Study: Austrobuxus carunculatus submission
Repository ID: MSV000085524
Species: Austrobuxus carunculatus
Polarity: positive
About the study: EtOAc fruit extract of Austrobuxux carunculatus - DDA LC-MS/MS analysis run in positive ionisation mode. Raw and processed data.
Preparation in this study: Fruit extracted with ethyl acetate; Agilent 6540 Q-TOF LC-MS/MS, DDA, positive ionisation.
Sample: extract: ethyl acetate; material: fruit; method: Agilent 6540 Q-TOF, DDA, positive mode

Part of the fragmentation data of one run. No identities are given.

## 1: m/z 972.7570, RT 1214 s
        mass       Int. %
    181.0477            7
    182.0493            8
    319.2249            5
    365.2298            5
    395.2042            6
    487.3749            5
    503.2507            4
    563.3845            7
    768.6214            5
    769.6287            9
    800.6075           10
    843.6323            5
    954.7535            5
    972.7570          100

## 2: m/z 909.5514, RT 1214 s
        mass       Int. %
    581.2154            6
    631.2533           83
    632.2567           12
    909.5521          100

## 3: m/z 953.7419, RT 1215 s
        mass       Int. %
    321.2416            2
    639.4960            2
    671.4867            2
    799.6074            2
    813.6195            2
    823.6101           14
    824.6483           11
    825.6247           12
    826.6298            3
    841.6547            5
    865.6537            3
    935.7297            8
    936.7346            3
    953.7420          100

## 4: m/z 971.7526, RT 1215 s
        mass       Int. %
    462.2963            4
    487.3779           11
    519.3720            4
    562.3864            6
    615.4504            7
    739.5163            4
    757.5588            7
    768.6266           13
    799.6075            7
    813.6265            4
    841.6177           20
    869.6465            4
    953.7376           12
    971.7528          100

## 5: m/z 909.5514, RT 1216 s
        mass       Int. %
    581.2175            8
    613.2431            4
    631.2542           83
    632.2578           12
    909.5518          100

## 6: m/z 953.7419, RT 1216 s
        mass       Int. %
    639.4960            4
    640.5051            2
    813.6199            2
    823.6086           13
    824.6135            4
    824.6483            8
    825.6221           23
    826.6244            6
    837.6580            3
    841.6550            3
    865.6528            4
    935.7328            7
    936.7324            2
    953.7432          100

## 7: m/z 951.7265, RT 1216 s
        mass       Int. %
    487.3748            4
    543.3978            3
    601.4468            3
    696.4869            4
    723.5151            3
    779.5825            9
    780.5909            7
    821.5944           18
    822.5892            3
    822.6373            3
    823.6053           39
    824.6081           11
    933.7147           12
    951.7283          100

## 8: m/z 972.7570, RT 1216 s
        mass       Int. %
    183.0974            6
    345.2714            4
    354.1583            4
    367.1836            6
    574.3774            4
    602.4103            4
    688.4827            6
    744.5482            4
    800.6128            6
    818.6172            4
    824.6098            4
    841.6071            6
    842.6186           18
    972.7576          100

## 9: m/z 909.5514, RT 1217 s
        mass       Int. %
    581.2170            7
    587.2626            3
    613.2427            4
    631.2534           82
    632.2574           13
    909.5516          100

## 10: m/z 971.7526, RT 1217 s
        mass       Int. %
    477.2845            5
    487.3752            9
    503.3268            5
    575.3972            6
    727.5152            4
    768.6261            8
    783.6111            4
    799.6069            5
    813.6193            4
    823.6051            6
    841.6176           29
    842.6247            7
    953.7424            5
    971.7543          100

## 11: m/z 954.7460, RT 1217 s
        mass       Int. %
     85.0998            2
    261.2168            2
    544.3375            2
    674.5060            3
    798.5569            2
    823.6055            3
    824.6157            8
    825.6223            5
    826.6245           19
    827.6298            3
    840.6039            2
    866.6613            4
    936.7305            3
    954.7454          100

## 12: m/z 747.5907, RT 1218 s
        mass       Int. %
    167.1060            5
    207.1023            8
    221.1154            5
    223.1328           12
    251.1231            6
    333.2007            7
    335.2191           10
    351.2138           48
    601.4954            7
    603.4758           36
    618.5018           15
    635.5034            9
    730.5880            6
    747.5920          100
